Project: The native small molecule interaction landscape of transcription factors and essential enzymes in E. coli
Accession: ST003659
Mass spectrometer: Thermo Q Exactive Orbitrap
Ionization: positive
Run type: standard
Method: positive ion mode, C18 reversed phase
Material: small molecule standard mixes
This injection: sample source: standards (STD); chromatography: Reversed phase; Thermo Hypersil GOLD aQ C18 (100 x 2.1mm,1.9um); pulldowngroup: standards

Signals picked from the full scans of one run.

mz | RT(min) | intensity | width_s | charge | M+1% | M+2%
379.141 | 4.19 | 6.0e4 | 5 | - | - | -
507.222 | 4.19 | 6.0e4 | 6 | - | - | -
583.255 | 4.19 | 4.8e4 | 4 | - | - | -
248.011 | 4.19 | 4.6e4 | 7 | - | - | -
271.180 | 4.19 | 4.4e4 | 42 | - | - | -
263.127 | 4.19 | 4.0e4 | 9 | - | - | -
259.169 | 4.19 | 3.8e4 | 5 | - | - | -
263.057 | 4.19 | 3.4e4 | 9 | - | - | -
293.137 | 4.19 | 3.4e4 | 15 | - | - | -
271.189 | 4.19 | 2.8e4 | 12 | - | - | -
409.221 | 4.19 | 2.5e4 | 20 | - | - | -
249.078 | 4.20 | 1.5e5 | 5 | - | - | -
217.122 | 4.20 | 1.3e5 | 9 | - | - | -
263.094 | 4.20 | 7.0e4 | 9 | - | - | -
205.123 | 4.20 | 4.4e4 | 35 | - | - | -
285.206 | 4.20 | 3.3e4 | 9 | - | - | -
327.125 | 4.20 | 3.1e4 | 7 | - | - | -
178.108 | 4.20 | 2.8e4 | 62 | - | - | -
413.217 | 4.20 | 2.6e4 | 12 | - | - | -
224.952 | 4.20 | 2.5e4 | 26 | - | - | -
215.070 | 4.22 | 5.0e4 | 7 | - | - | -
192.175 | 4.22 | 4.4e4 | 8 | - | - | -
327.217 | 4.22 | 4.1e4 | 20 | - | - | -
263.164 | 4.22 | 3.9e4 | 26 | - | - | -
357.136 | 4.22 | 3.4e4 | 14 | - | - | -
457.212 | 4.24 | 2.1e5 | 13 | 1 | 35 | -
291.195 | 4.24 | 8.4e4 | 12 | - | - | -
224.201 | 4.24 | 6.3e4 | 4 | - | - | -
313.110 | 4.24 | 5.1e4 | 12 | - | - | -
273.142 | 4.24 | 4.9e4 | 4 | - | - | -
257.118 | 4.24 | 4.7e4 | 4 | - | - | -
282.170 | 4.24 | 4.3e4 | 5 | - | - | -
227.164 | 4.24 | 4.0e4 | 21 | - | - | -
337.074 | 4.24 | 3.8e4 | 6 | - | - | -
249.149 | 4.24 | 3.4e4 | 40 | - | - | -
443.264 | 4.24 | 2.9e4 | 4 | - | - | -
327.089 | 4.24 | 2.8e4 | 7 | - | - | -
186.222 | 4.24 | 2.8e4 | 5 | - | - | -
343.193 | 4.24 | 2.3e4 | 7 | - | - | -
261.185 | 4.24 | 2.2e4 | 4 | - | - | -
383.188 | 4.24 | 2.1e4 | 7 | - | - | -
395.116 | 4.26 | 2.7e5 | 5 | 1 | 21 | -
358.223 | 4.26 | 1.8e5 | 5 | - | - | -
259.191 | 4.26 | 1.5e5 | 7 | - | - | -
267.157 | 4.26 | 9.2e4 | 17 | - | - | -
299.094 | 4.26 | 8.4e4 | 7 | - | - | -
331.121 | 4.26 | 8.2e4 | 11 | - | - | -
427.142 | 4.26 | 5.4e4 | 5 | - | - | -
460.289 | 4.26 | 5.2e4 | 5 | - | - | -
341.196 | 4.26 | 4.5e4 | 8 | - | - | -
226.180 | 4.26 | 4.1e4 | 9 | - | - | -
413.090 | 4.26 | 3.2e4 | 4 | - | - | -
339.254 | 4.26 | 2.5e4 | 6 | - | - | -
252.123 | 4.28 | 1.2e5 | 6 | - | - | -
269.211 | 4.28 | 1.0e5 | 10 | - | - | -
287.162 | 4.28 | 7.1e4 | 4 | - | - | -
297.206 | 4.28 | 3.1e4 | 13 | - | - | -
399.348 | 4.28 | 2.7e4 | 8 | - | - | -
513.234 | 4.29 | 2.5e5 | 4 | 1 | 29 | -
207.138 | 4.29 | 1.9e5 | 6 | - | - | -
172.170 | 4.29 | 5.0e4 | 5 | - | - | -
280.189 | 4.29 | 3.7e4 | 6 | - | - | -
367.248 | 4.29 | 2.8e4 | 6 | - | - | -
371.152 | 4.29 | 2.8e4 | 5 | - | - | -
254.889 | 4.29 | 2.2e4 | 7 | - | - | -
400.285 | 4.31 | 3.1e5 | 6 | 1 | 25 | -
253.180 | 4.31 | 1.6e5 | 6 | - | - | -
317.105 | 4.31 | 1.4e5 | 13 | - | - | -
343.227 | 4.31 | 1.3e5 | 9 | - | - | -
239.162 | 4.31 | 1.2e5 | 7 | - | - | -
437.194 | 4.31 | 1.1e5 | 7 | - | - | -
432.239 | 4.31 | 9.2e4 | 4 | - | - | -
339.159 | 4.31 | 6.4e4 | 4 | - | - | -
193.159 | 4.31 | 6.2e4 | 37 | - | - | -
197.117 | 4.31 | 6.2e4 | 12 | - | - | -
460.270 | 4.31 | 5.1e4 | 4 | - | - | -
281.138 | 4.31 | 4.4e4 | 20 | - | - | -
206.191 | 4.31 | 3.3e4 | 4 | - | - | -
441.209 | 4.31 | 3.3e4 | 4 | - | - | -
177.993 | 4.31 | 3.2e4 | 26 | - | - | -
381.226 | 4.31 | 2.7e4 | 12 | - | - | -
269.194 | 4.31 | 2.3e4 | 7 | - | - | -
167.070 | 4.33 | 2.2e5 | 7 | - | - | -
235.097 | 4.33 | 1.9e5 | 6 | - | - | -
219.174 | 4.35 | 2.1e5 | 5 | - | - | -
315.157 | 4.35 | 2.0e5 | 5 | - | - | -
365.231 | 4.35 | 5.1e4 | 46 | - | - | -
549.285 | 4.37 | 2.9e5 | 5 | - | - | -
681.052 | 4.37 | 2.6e5 | 4 | - | - | -
374.113 | 4.37 | 2.3e5 | 4 | - | - | -
246.862 | 4.37 | 2.2e5 | 6 | - | - | -
449.057 | 4.37 | 1.9e5 | 3 | - | - | -
561.195 | 4.37 | 1.9e5 | 4 | - | - | -
424.061 | 4.37 | 1.4e5 | 4 | - | - | -
579.132 | 4.37 | 1.3e5 | 4 | - | - | -
489.216 | 4.37 | 9.7e4 | 4 | - | - | -
559.269 | 4.37 | 8.9e4 | 4 | - | - | -
251.164 | 4.37 | 7.4e4 | 29 | - | - | -
496.238 | 4.37 | 7.3e4 | 5 | - | - | -
275.278 | 4.37 | 6.1e4 | 34 | - | - | -
323.184 | 4.37 | 5.7e4 | 41 | - | - | -
261.149 | 4.37 | 5.6e4 | 35 | - | - | -
281.211 | 4.37 | 5.6e4 | 42 | - | - | -
467.162 | 4.38 | 2.9e5 | 4 | - | - | -
522.274 | 4.38 | 2.6e5 | 4 | - | - | -
576.169 | 4.38 | 2.6e5 | 4 | - | - | -
423.256 | 4.38 | 2.5e5 | 5 | - | - | -
173.961 | 4.38 | 2.5e5 | 8 | - | - | -
429.194 | 4.38 | 2.5e5 | 5 | - | - | -
257.153 | 4.38 | 2.4e5 | 5 | - | - | -
400.092 | 4.38 | 2.2e5 | 4 | - | - | -
535.195 | 4.38 | 2.2e5 | 6 | - | - | -
435.138 | 4.38 | 2.1e5 | 4 | - | - | -
431.227 | 4.38 | 1.3e5 | 4 | - | - | -
449.162 | 4.38 | 1.3e5 | 4 | - | - | -
214.135 | 4.38 | 9.7e4 | 5 | - | - | -
303.232 | 4.38 | 9.1e4 | 4 | - | - | -
233.153 | 4.38 | 9.0e4 | 9 | - | - | -
245.190 | 4.38 | 8.6e4 | 6 | - | - | -
205.159 | 4.38 | 8.6e4 | 8 | - | - | -
242.284 | 4.38 | 8.4e4 | 8 | - | - | -
451.231 | 4.38 | 8.4e4 | 4 | - | - | -
349.199 | 4.38 | 8.1e4 | 7 | - | - | -
223.169 | 4.38 | 7.6e4 | 39 | - | - | -
163.112 | 4.38 | 7.0e4 | 10 | - | - | -
173.132 | 4.38 | 6.7e4 | 6 | - | - | -
261.131 | 4.38 | 6.4e4 | 80 | - | - | -
231.174 | 4.38 | 6.2e4 | 5 | - | - | -
313.237 | 4.38 | 6.0e4 | 45 | - | - | -
275.200 | 4.38 | 5.9e4 | 9 | - | - | -
353.194 | 4.38 | 5.7e4 | 20 | - | - | -
191.143 | 4.38 | 5.7e4 | 7 | - | - | -
197.132 | 4.38 | 5.5e4 | 11 | - | - | -
175.148 | 4.38 | 5.3e4 | 9 | - | - | -
185.154 | 4.38 | 5.0e4 | 62 | - | - | -
282.222 | 4.38 | 4.4e4 | 41 | - | - | -
347.183 | 4.40 | 2.1e5 | 6 | - | - | -
297.185 | 4.40 | 1.5e5 | 5 | - | - | -
269.138 | 4.40 | 1.5e5 | 5 | - | - | -
271.132 | 4.40 | 1.4e5 | 4 | - | - | -
383.198 | 4.40 | 1.3e5 | 5 | - | - | -
455.146 | 4.40 | 1.1e5 | 4 | - | - | -
376.284 | 4.40 | 9.5e4 | 5 | - | - | -
369.261 | 4.40 | 9.2e4 | 6 | - | - | -
425.125 | 4.40 | 7.8e4 | 4 | - | - | -
279.194 | 4.40 | 7.1e4 | 12 | - | - | -
187.148 | 4.40 | 7.0e4 | 6 | - | - | -
239.201 | 4.40 | 6.8e4 | 143 | - | - | -
189.127 | 4.40 | 6.1e4 | 8 | - | - | -
351.215 | 4.40 | 5.7e4 | 51 | - | - | -
329.105 | 4.40 | 5.3e4 | 13 | - | - | -
411.038 | 4.40 | 4.9e4 | 5 | - | - | -
255.195 | 4.40 | 4.7e4 | 71 | - | - | -
727.313 | 4.41 | 2.7e5 | 4 | - | - | -
321.081 | 4.41 | 2.2e5 | 6 | - | - | -
165.091 | 4.41 | 1.7e5 | 6 | - | - | -
243.135 | 4.41 | 1.1e5 | 4 | - | - | -
221.154 | 4.41 | 9.5e4 | 12 | - | - | -
355.084 | 4.41 | 6.6e4 | 6 | - | - | -
263.200 | 4.41 | 4.9e4 | 76 | - | - | -
183.174 | 4.41 | 4.8e4 | 22 | - | - | -
183.117 | 4.41 | 3.9e4 | 13 | - | - | -
224.948 | 4.43 | 2.7e5 | 4 | - | - | -
455.387 | 4.43 | 2.7e5 | 6 | 1 | 23 | -
323.120 | 4.43 | 2.6e5 | 6 | - | - | -
238.963 | 4.43 | 2.4e5 | 4 | - | - | -
485.022 | 4.43 | 2.3e5 | 5 | - | - | -
341.130 | 4.43 | 2.3e5 | 5 | - | - | -
386.102 | 4.43 | 2.0e5 | 5 | - | - | -
426.137 | 4.43 | 2.0e5 | 6 | 1 | 29 | -
241.125 | 4.43 | 1.7e5 | 5 | - | - | -
153.018 | 4.43 | 1.7e5 | 5 | - | - | -
367.106 | 4.43 | 1.5e5 | 6 | - | - | -
337.074 | 4.43 | 1.4e5 | 11 | - | - | -
609.218 | 4.43 | 1.4e5 | 5 | - | - | -
252.943 | 4.43 | 1.4e5 | 5 | - | - | -
415.188 | 4.43 | 1.4e5 | 3 | - | - | -
351.113 | 4.43 | 1.0e5 | 6 | - | - | -
185.044 | 4.43 | 9.8e4 | 5 | - | - | -
474.993 | 4.43 | 7.8e4 | 7 | - | - | -
389.069 | 4.43 | 7.5e4 | 5 | - | - | -
270.953 | 4.43 | 7.3e4 | 4 | - | - | -
498.067 | 4.43 | 6.7e4 | 4 | - | - | -
381.083 | 4.43 | 6.3e4 | 7 | - | - | -
257.120 | 4.43 | 5.9e4 | 4 | - | - | -
381.102 | 4.43 | 5.6e4 | 4 | - | - | -
491.006 | 4.43 | 4.6e4 | 5 | - | - | -
233.190 | 4.43 | 4.1e4 | 27 | - | - | -
397.167 | 4.43 | 3.8e4 | 22 | - | - | -
311.126 | 4.45 | 3.0e5 | 7 | - | - | -
273.206 | 4.45 | 1.7e5 | 6 | - | - | -
320.164 | 4.45 | 1.5e5 | 4 | - | - | -
281.173 | 4.45 | 1.5e5 | 10 | - | - | -
499.038 | 4.45 | 1.3e5 | 6 | - | - | -
331.120 | 4.45 | 1.2e5 | 5 | - | - | -
287.221 | 4.45 | 1.1e5 | 4 | - | - | -
489.009 | 4.45 | 1.1e5 | 5 | - | - | -
191.179 | 4.45 | 1.0e5 | 9 | - | - | -
273.151 | 4.45 | 9.5e4 | 5 | - | - | -
221.190 | 4.45 | 8.7e4 | 10 | - | - | -
310.201 | 4.45 | 8.5e4 | 7 | - | - | -
441.372 | 4.45 | 7.7e4 | 6 | - | - | -
337.136 | 4.45 | 6.8e4 | 6 | - | - | -
345.137 | 4.45 | 6.8e4 | 6 | - | - | -
313.110 | 4.45 | 6.8e4 | 6 | - | - | -
265.143 | 4.45 | 4.0e4 | 57 | - | - | -
319.079 | 4.47 | 1.3e5 | 4 | - | - | -
430.889 | 4.47 | 8.4e4 | 4 | - | - | -
620.364 | 4.47 | 7.2e4 | 5 | - | - | -
415.232 | 4.47 | 5.7e4 | 5 | - | - | -
429.137 | 4.47 | 4.8e4 | 49 | - | - | -
160.990 | 4.47 | 4.2e4 | 83 | - | - | -
179.143 | 4.47 | 3.3e4 | 20 | - | - | -
297.206 | 4.47 | 3.0e4 | 11 | - | - | -
483.180 | 4.48 | 2.6e5 | 6 | 1 | 27 | -
543.204 | 4.48 | 2.1e5 | 4 | - | - | -
605.293 | 4.48 | 1.7e5 | 3 | - | - | -
482.172 | 4.48 | 1.6e5 | 6 | - | - | -
215.143 | 4.48 | 1.3e5 | 5 | - | - | -
419.188 | 4.48 | 1.2e5 | 3 | - | - | -
277.110 | 4.48 | 1.2e5 | 10 | - | - | -
198.140 | 4.48 | 4.4e4 | 6 | - | - | -
198.185 | 4.48 | 3.9e4 | 11 | - | - | -
519.241 | 4.48 | 3.8e4 | 11 | - | - | -
182.977 | 4.48 | 3.7e4 | 12 | - | - | -
339.072 | 4.50 | 2.8e5 | 5 | - | - | -
223.064 | 4.50 | 2.7e5 | 9 | - | - | -
357.082 | 4.50 | 2.4e5 | 4 | - | - | -
299.031 | 4.50 | 2.0e5 | 4 | - | - | -
417.085 | 4.50 | 1.7e5 | 5 | - | - | -
353.157 | 4.50 | 1.7e5 | 7 | - | - | -
263.073 | 4.50 | 1.6e5 | 4 | - | - | -
207.138 | 4.50 | 1.6e5 | 6 | - | - | -
366.113 | 4.50 | 1.5e5 | 4 | - | - | -
199.217 | 4.50 | 1.5e5 | 7 | - | - | -
226.952 | 4.50 | 1.4e5 | 8 | - | - | -
439.014 | 4.50 | 1.4e5 | 4 | - | - | -
263.058 | 4.50 | 1.4e5 | 4 | - | - | -
225.043 | 4.50 | 1.3e5 | 8 | - | - | -
277.073 | 4.50 | 1.3e5 | 5 | - | - | -
414.970 | 4.50 | 1.3e5 | 4 | - | - | -
352.098 | 4.50 | 1.1e5 | 3 | - | - | -
324.102 | 4.50 | 1.1e5 | 4 | - | - | -
371.098 | 4.50 | 1.0e5 | 5 | - | - | -
306.065 | 4.50 | 1.0e5 | 4 | - | - | -
335.146 | 4.50 | 9.5e4 | 12 | - | - | -
289.052 | 4.50 | 8.9e4 | 4 | - | - | -
261.042 | 4.50 | 8.8e4 | 4 | - | - | -
428.985 | 4.50 | 7.0e4 | 3 | - | - | -
391.015 | 4.50 | 6.1e4 | 6 | - | - | -
239.059 | 4.50 | 5.0e4 | 6 | - | - | -
369.013 | 4.50 | 4.5e4 | 10 | - | - | -
227.022 | 4.50 | 4.1e4 | 11 | - | - | -
211.206 | 4.50 | 3.8e4 | 19 | - | - | -
205.122 | 4.50 | 3.4e4 | 18 | - | - | -
359.241 | 4.52 | 2.6e5 | 4 | - | - | -
417.346 | 4.52 | 2.1e5 | 4 | - | - | -
209.154 | 4.52 | 1.8e5 | 8 | - | - | -
367.210 | 4.52 | 1.7e5 | 5 | - | - | -
399.146 | 4.52 | 1.2e5 | 7 | - | - | -
327.217 | 4.52 | 1.1e5 | 6 | - | - | -
340.189 | 4.52 | 8.0e4 | 4 | - | - | -
278.248 | 4.52 | 7.7e4 | 16 | - | - | -
327.078 | 4.54 | 1.8e5 | 5 | - | - | -
443.184 | 4.54 | 8.7e4 | 5 | - | - | -
223.217 | 4.54 | 4.1e4 | 5 | - | - | -
277.180 | 4.55 | 2.7e5 | 7 | 1 | 15 | -
203.107 | 4.55 | 1.7e5 | 5 | - | - | -
299.162 | 4.55 | 1.0e5 | 4 | - | - | -
333.115 | 4.55 | 9.0e4 | 5 | - | - | -
263.164 | 4.55 | 6.0e4 | 8 | - | - | -
268.904 | 4.55 | 4.8e4 | 20 | - | - | -
186.185 | 4.55 | 4.7e4 | 5 | - | - | -
383.242 | 4.55 | 2.8e4 | 4 | - | - | -
169.122 | 4.55 | 2.7e4 | 5 | - | - | -
296.222 | 4.57 | 1.5e5 | 4 | - | - | -
335.094 | 4.57 | 8.8e4 | 4 | - | - | -
379.121 | 4.57 | 7.0e4 | 4 | - | - | -
295.100 | 4.57 | 5.9e4 | 5 | - | - | -
311.221 | 4.57 | 5.5e4 | 40 | - | - | -
301.178 | 4.57 | 5.3e4 | 5 | - | - | -
297.225 | 4.57 | 5.1e4 | 27 | - | - | -
367.120 | 4.57 | 4.9e4 | 11 | - | - | -
359.152 | 4.57 | 4.8e4 | 10 | - | - | -
324.876 | 4.57 | 4.7e4 | 39 | - | - | -
373.168 | 4.57 | 3.2e4 | 7 | - | - | -
183.062 | 4.57 | 2.0e4 | 5 | - | - | -
319.079 | 4.59 | 1.7e5 | 5 | - | - | -
291.159 | 4.59 | 7.5e4 | 12 | - | - | -
316.285 | 4.59 | 7.1e4 | 12 | - | - | -
298.274 | 4.59 | 4.3e4 | 8 | - | - | -
306.279 | 4.59 | 4.1e4 | 8 | - | - | -
305.211 | 4.59 | 2.2e4 | 5 | - | - | -
254.248 | 4.61 | 1.1e5 | 9 | - | - | -
217.122 | 4.61 | 2.6e4 | 7 | - | - | -
328.321 | 4.61 | 2.4e4 | 4 | - | - | -
272.259 | 4.63 | 2.1e5 | 7 | - | - | -
327.253 | 4.63 | 1.1e5 | 10 | - | - | -
317.285 | 4.63 | 7.9e4 | 9 | - | - | -
219.601 | 4.63 | 6.8e4 | 7 | - | - | -
317.173 | 4.63 | 6.6e4 | 14 | - | - | -
296.194 | 4.63 | 3.5e4 | 9 | - | - | -
362.288 | 4.63 | 3.4e4 | 8 | - | - | -
154.956 | 4.63 | 3.4e4 | 9 | - | - | -
230.995 | 4.63 | 2.9e4 | 13 | - | - | -
205.970 | 4.63 | 2.8e4 | 6 | - | - | -
343.304 | 4.63 | 2.8e4 | 10 | - | - | -
339.179 | 4.63 | 2.2e4 | 8 | - | - | -
362.326 | 4.64 | 2.7e5 | 6 | 1 | 22 | -
406.353 | 4.64 | 1.8e5 | 8 | 1 | 28 | -
493.281 | 4.64 | 6.3e4 | 4 | - | - | -
328.871 | 4.64 | 5.7e4 | 61 | - | - | -
351.089 | 4.64 | 5.5e4 | 8 | - | - | -
181.049 | 4.64 | 5.0e4 | 6 | - | - | -
271.168 | 4.64 | 3.6e4 | 14 | - | - | -
167.034 | 4.66 | 2.6e5 | 6 | - | - | -
450.379 | 4.66 | 1.3e5 | 8 | - | - | -
431.155 | 4.66 | 1.1e5 | 10 | - | - | -
417.139 | 4.66 | 7.3e4 | 8 | - | - | -
214.131 | 4.66 | 7.3e4 | 20 | - | - | -
266.958 | 4.66 | 6.7e4 | 4 | - | - | -
327.125 | 4.66 | 5.3e4 | 12 | - | - | -
280.162 | 4.66 | 4.7e4 | 4 | - | - | -
242.284 | 4.66 | 4.2e4 | 12 | - | - | -
227.143 | 4.68 | 2.4e5 | 5 | - | - | -
246.862 | 4.68 | 1.3e5 | 12 | - | - | -
290.925 | 4.68 | 8.9e4 | 18 | - | - | -
367.246 | 4.68 | 8.3e4 | 15 | - | - | -
455.385 | 4.68 | 8.2e4 | 6 | - | - | -
494.405 | 4.68 | 7.2e4 | 7 | - | - | -
481.165 | 4.68 | 6.9e4 | 91 | - | - | -
257.209 | 4.68 | 5.8e4 | 5 | - | - | -
303.196 | 4.68 | 5.6e4 | 8 | - | - | -
335.240 | 4.68 | 5.1e4 | 34 | - | - | -
277.917 | 4.68 | 3.8e4 | 11 | - | - | -
349.181 | 4.68 | 2.9e4 | 9 | - | - | -
304.941 | 4.68 | 2.8e4 | 10 | - | - | -
392.128 | 4.69 | 3.0e5 | 5 | 1 | 26 | -
341.096 | 4.69 | 3.0e5 | 5 | 1 | 20 | 25
346.123 | 4.69 | 2.5e5 | 5 | - | - | -
177.164 | 4.69 | 2.4e5 | 5 | - | - | -
465.029 | 4.69 | 2.3e5 | 5 | - | - | -
243.192 | 4.69 | 2.2e5 | 5 | - | - | -
175.148 | 4.69 | 2.1e5 | 6 | - | - | -
191.179 | 4.69 | 2.1e5 | 6 | - | - | -
335.153 | 4.69 | 2.0e5 | 4 | - | - | -
364.133 | 4.69 | 1.8e5 | 5 | 1 | 39 | -
349.130 | 4.69 | 1.7e5 | 5 | - | - | -
161.096 | 4.69 | 1.6e5 | 7 | - | - | -
443.349 | 4.69 | 1.5e5 | 4 | - | - | -
472.867 | 4.69 | 1.3e5 | 5 | - | - | -
309.070 | 4.69 | 1.3e5 | 6 | - | - | -
350.118 | 4.69 | 1.2e5 | 4 | - | - | -
336.113 | 4.69 | 1.2e5 | 4 | - | - | -
341.105 | 4.69 | 1.2e5 | 5 | - | - | -
345.136 | 4.69 | 1.2e5 | 7 | - | - | -
293.119 | 4.69 | 1.2e5 | 5 | - | - | -
387.084 | 4.69 | 1.1e5 | 4 | - | - | -
305.159 | 4.69 | 1.1e5 | 6 | - | - | -
413.141 | 4.69 | 1.0e5 | 5 | - | - | -
176.119 | 4.69 | 9.6e4 | 4 | - | - | -
275.109 | 4.69 | 9.6e4 | 4 | - | - | -
359.169 | 4.69 | 9.3e4 | 5 | - | - | -
360.102 | 4.69 | 9.2e4 | 7 | - | - | -
473.011 | 4.69 | 8.7e4 | 4 | - | - | -
455.000 | 4.69 | 7.5e4 | 4 | - | - | -
204.150 | 4.69 | 7.2e4 | 4 | - | - | -
297.188 | 4.69 | 7.2e4 | 6 | - | - | -
327.180 | 4.69 | 7.1e4 | 13 | - | - | -
265.216 | 4.69 | 7.1e4 | 54 | - | - | -
366.261 | 4.69 | 6.9e4 | 5 | - | - | -
483.039 | 4.69 | 6.5e4 | 4 | - | - | -
225.185 | 4.69 | 6.2e4 | 65 | - | - | -
413.089 | 4.69 | 6.2e4 | 7 | - | - | -
189.127 | 4.69 | 6.1e4 | 8 | - | - | -
395.116 | 4.69 | 6.0e4 | 9 | - | - | -
171.117 | 4.69 | 5.5e4 | 4 | - | - | -
199.148 | 4.69 | 5.2e4 | 5 | - | - | -
175.112 | 4.69 | 5.1e4 | 8 | - | - | -
295.153 | 4.69 | 5.0e4 | 24 | - | - | -
381.139 | 4.69 | 4.8e4 | 5 | - | - | -
190.872 | 4.69 | 4.0e4 | 7 | - | - | -
206.988 | 4.69 | 3.9e4 | 17 | - | - | -
225.132 | 4.69 | 3.7e4 | 19 | - | - | -
371.227 | 4.69 | 3.7e4 | 23 | - | - | -
250.893 | 4.69 | 3.6e4 | 8 | - | - | -
383.115 | 4.69 | 3.4e4 | 6 | - | - | -
249.148 | 4.69 | 3.3e4 | 16 | - | - | -
244.227 | 4.69 | 3.3e4 | 6 | - | - | -
165.127 | 4.69 | 2.7e4 | 14 | - | - | -
408.193 | 4.71 | 2.9e5 | 7 | - | - | -
173.961 | 4.71 | 2.1e5 | 13 | - | - | -
273.258 | 4.71 | 1.3e5 | 7 | - | - | -
259.167 | 4.71 | 1.2e5 | 5 | - | - | -
343.294 | 4.71 | 1.1e5 | 7 | - | - | -
385.685 | 4.71 | 9.3e4 | 7 | - | - | -
347.221 | 4.71 | 7.9e4 | 58 | - | - | -
288.270 | 4.71 | 7.7e4 | 6 | - | - | -
281.051 | 4.71 | 7.6e4 | 23 | - | - | -
431.183 | 4.71 | 6.4e4 | 4 | - | - | -
